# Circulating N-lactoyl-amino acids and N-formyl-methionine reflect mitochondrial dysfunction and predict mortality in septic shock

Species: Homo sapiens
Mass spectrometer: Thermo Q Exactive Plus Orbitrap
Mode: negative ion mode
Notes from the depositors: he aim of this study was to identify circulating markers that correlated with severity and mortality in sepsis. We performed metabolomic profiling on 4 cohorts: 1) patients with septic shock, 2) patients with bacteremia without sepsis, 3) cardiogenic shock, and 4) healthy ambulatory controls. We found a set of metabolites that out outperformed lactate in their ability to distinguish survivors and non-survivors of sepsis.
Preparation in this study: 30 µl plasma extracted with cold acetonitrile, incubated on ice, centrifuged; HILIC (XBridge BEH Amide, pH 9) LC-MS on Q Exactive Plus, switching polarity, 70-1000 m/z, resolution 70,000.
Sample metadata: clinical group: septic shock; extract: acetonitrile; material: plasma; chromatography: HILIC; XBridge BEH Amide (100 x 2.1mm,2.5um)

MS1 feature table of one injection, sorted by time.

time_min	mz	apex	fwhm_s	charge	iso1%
5.15	315.084	8.1e4	7	-	-
5.15	215.056	7.2e4	12	-	-
5.17	183.070	9.9e5	12	-	-
5.17	148.052	9.4e5	12	-	-
5.17	116.929	8.9e5	15	-	-
5.17	104.035	8.6e5	12	-	-
5.17	122.045	7.6e5	10	-	-
5.17	225.062	6.8e5	10	-	-
5.17	97.030	6.7e5	10	-	-
5.17	378.151	5.5e5	14	-	-
5.17	156.027	4.4e5	12	-	-
5.17	567.318	4.4e5	7	-	-
5.17	316.117	4.2e5	5	-	-
5.17	117.033	4.2e5	10	-	-
5.17	107.035	3.8e5	12	-	-
5.17	120.057	3.7e5	7	-	-
5.17	94.039	3.5e5	10	-	-
5.17	169.070	3.3e5	10	-	-
5.17	227.079	2.8e5	12	-	-
5.17	81.035	2.7e5	10	-	-
5.17	335.129	2.2e5	8	-	-
5.17	153.059	2.2e5	12	-	-
5.17	207.051	1.9e5	8	-	-
5.17	91.059	1.9e5	8	-	-
5.17	186.077	1.8e5	17	-	-
5.17	107.042	1.6e5	7	-	-
5.17	120.045	1.5e5	12	-	-
5.17	515.048	1.5e5	7	-	-
5.17	91.004	1.5e5	15	-	-
5.17	256.050	1.5e5	12	-	-
5.17	86.052	1.5e5	12	-	-
5.17	86.001	1.3e5	8	-	-
5.17	93.010	1.3e5	75	-	-
5.17	158.046	1.2e5	14	-	-
5.17	113.994	1.2e5	8	-	-
5.17	99.028	1.2e5	9	-	-
5.19	244.094	8.8e5	12	-	-
5.19	99.009	8.7e5	10	-	-
5.19	153.017	6.2e5	13	-	-
5.19	434.021	6.1e5	5	-	-
5.19	115.040	6.0e5	13	-	-
5.19	243.124	5.6e5	5	-	-
5.19	76.040	5.4e5	13	-	-
5.19	231.082	5.3e5	12	-	-
5.19	439.161	5.3e5	3	-	-
5.19	364.137	5.2e5	10	-	-
5.19	425.141	5.1e5	5	-	-
5.19	102.047	4.4e5	13	-	-
5.19	370.156	4.2e5	10	-	-
5.19	553.189	4.0e5	14	-	-
5.19	110.045	4.0e5	12	-	-
5.19	112.017	3.9e5	5	-	-
5.19	99.046	3.9e5	12	-	-
5.19	261.059	3.6e5	13	-	-
5.19	321.080	3.1e5	13	-	-
5.19	127.001	3.0e5	15	-	-
5.19	152.056	2.9e5	10	-	-
5.19	237.092	2.8e5	12	-	-
5.19	171.041	2.6e5	5	-	-
5.19	412.039	2.5e5	5	-	-
5.19	282.084	2.5e5	6	-	-
5.19	267.079	2.1e5	12	-	-
5.19	183.061	2.0e5	12	-	-
5.19	277.087	1.9e5	13	-	-
5.19	201.038	1.6e5	13	-	-
5.19	204.051	1.6e5	12	-	-
5.19	111.009	1.5e5	13	-	-
5.19	252.065	1.4e5	6	-	-
5.19	151.059	1.4e5	5	-	-
5.19	309.132	1.2e5	12	-	-
5.19	109.041	1.1e5	25	-	-
5.19	159.030	9.8e4	19	-	-
5.19	210.071	8.7e4	6	-	-
5.19	110.025	8.4e4	6	-	-
5.20	282.120	6.7e5	5	-	-
5.20	245.139	6.4e5	5	-	-
5.20	159.066	6.2e5	6	-	-
5.20	181.029	5.6e5	5	-	-
5.20	259.077	4.1e5	14	-	-
5.20	233.078	3.5e5	5	-	-
5.20	329.109	2.9e5	9	-	-
5.20	559.209	2.8e5	13	-	-
5.20	231.124	2.8e5	5	-	-
5.20	271.067	2.0e5	10	-	-
5.20	303.112	1.8e5	12	-	-
5.20	253.093	1.7e5	6	-	-
5.20	547.169	1.7e5	15	-	-
5.20	320.110	1.5e5	6	-	-
5.20	141.092	1.0e5	6	-	-
5.20	152.047	8.5e4	7	-	-
5.22	142.020	4.6e5	50	-	-
5.22	134.977	3.8e5	7	-	-
5.22	162.041	3.7e5	6	-	-
5.22	211.061	3.4e5	5	-	-
5.22	135.081	2.9e5	9	-	-
5.22	371.127	1.5e5	13	-	-
5.22	307.067	1.3e5	5	-	-
5.22	181.010	1.2e5	19	-	-
5.22	381.150	1.1e5	14	-	-
5.22	193.072	1.0e5	10	-	-
5.24	275.054	4.0e5	5	-	-
5.24	217.108	3.8e5	5	-	-
5.24	319.067	3.7e5	5	-	-
5.24	125.018	3.0e5	4	-	-
5.24	226.039	2.0e5	5	-	-
5.24	159.041	1.6e5	5	-	-
5.24	264.035	8.3e4	7	-	-
5.26	267.110	9.8e5	5	-	-
5.26	256.094	7.9e5	4	-	-
5.26	278.125	5.4e5	4	-	-
5.26	278.070	5.2e5	5	-	-
5.26	316.045	4.6e5	9	-	-
5.26	284.145	3.1e5	4	-	-
5.26	172.025	2.9e5	5	-	-
5.26	230.103	2.8e5	7	-	-
5.26	372.042	2.8e5	6	-	-
5.26	379.013	2.6e5	6	-	-
5.26	168.981	2.6e5	5	-	-
5.26	117.929	2.2e5	19	-	-
5.26	184.036	1.7e5	6	-	-
5.26	287.089	1.4e5	5	-	-
5.26	158.082	1.4e5	5	-	-
5.26	234.976	1.3e5	15	-	-
5.26	265.094	9.8e4	8	-	-
5.26	292.087	8.4e4	7	-	-
5.26	143.108	7.7e4	17	-	-
5.26	122.024	7.4e4	9	-	-
5.26	164.028	6.6e4	6	-	-
5.26	112.040	5.3e4	15	-	-
5.28	266.946	8.0e5	5	-	-
5.28	124.015	7.6e5	6	-	-
5.28	245.043	6.8e5	5	-	-
5.28	187.098	6.3e5	5	-	-
5.28	278.981	3.8e5	6	-	-
5.28	218.049	2.8e5	5	-	-
5.28	285.002	2.4e5	7	-	-
5.28	83.764	1.8e5	5	-	-
5.28	225.088	1.5e5	16	-	-
5.28	199.007	1.3e5	12	-	-
5.28	283.030	1.2e5	5	-	-
5.28	112.999	9.6e4	11	-	-
5.28	174.041	7.7e4	6	-	-
5.28	106.041	7.1e4	16	-	-
5.30	386.060	2.4e5	6	-	-
5.30	114.936	8.1e4	15	-	-
5.30	171.103	6.0e4	7	-	-
5.30	157.087	5.8e4	10	-	-
5.30	222.070	4.5e4	6	-	-
5.32	322.083	5.6e5	5	-	-
5.32	189.003	5.2e5	7	-	-
5.32	209.067	4.7e5	6	-	-
5.32	333.069	3.6e5	5	-	-
5.32	211.028	3.2e5	8	-	-
5.32	373.006	2.9e5	6	-	-
5.32	171.041	2.1e5	6	-	-
5.32	239.004	1.9e5	5	-	-
5.32	359.048	1.7e5	5	-	-
5.32	419.067	1.3e5	5	-	-
5.32	293.115	1.3e5	5	-	-
5.32	194.906	1.0e5	5	-	-
5.32	334.993	8.2e4	5	-	-
5.32	185.045	8.1e4	5	-	-
5.32	167.051	7.6e4	6	-	-
5.32	156.001	7.2e4	6	-	-
5.32	317.047	6.2e4	5	-	-
5.32	110.025	5.8e4	9	-	-
5.34	124.007	6.9e5	5	-	-
5.34	321.114	6.3e5	5	-	-
5.34	160.062	5.6e5	5	-	-
5.34	191.020	4.4e5	11	-	-
5.34	328.104	4.3e5	4	-	-
5.34	147.030	4.0e5	8	-	-
5.34	271.006	3.6e5	4	-	-
5.34	180.088	3.4e5	10	-	-
5.34	215.093	3.1e5	7	-	-
5.34	359.099	2.8e5	4	-	-
5.34	312.823	1.9e5	74	-	-
5.34	775.847	1.9e5	4	-	-
5.34	415.184	1.8e5	5	-	-
5.34	251.077	1.8e5	7	-	-
5.34	264.055	1.1e5	6	-	-
5.34	242.078	7.0e4	8	-	-
5.34	700.263	6.3e4	6	-	-
5.34	375.115	5.8e4	7	-	-
5.34	84.029	4.3e4	7	-	-
5.34	136.040	4.2e4	7	-	-
5.36	155.046	8.3e5	5	-	-
5.36	379.146	8.0e5	5	-	-
5.36	372.130	5.5e5	5	-	-
5.36	88.041	3.1e5	6	-	-
5.36	365.140	3.1e5	5	-	-
5.36	330.113	3.0e5	4	-	-
5.36	157.062	2.9e5	5	-	-
5.36	368.109	2.5e5	6	-	-
5.36	264.998	1.6e5	11	-	-
5.36	173.082	9.9e4	7	-	-
5.36	113.036	4.8e4	6	-	-
5.38	185.082	4.9e5	5	-	-
5.38	236.861	2.5e5	4	-	-
5.40	142.975	1.0e6	4	-	-
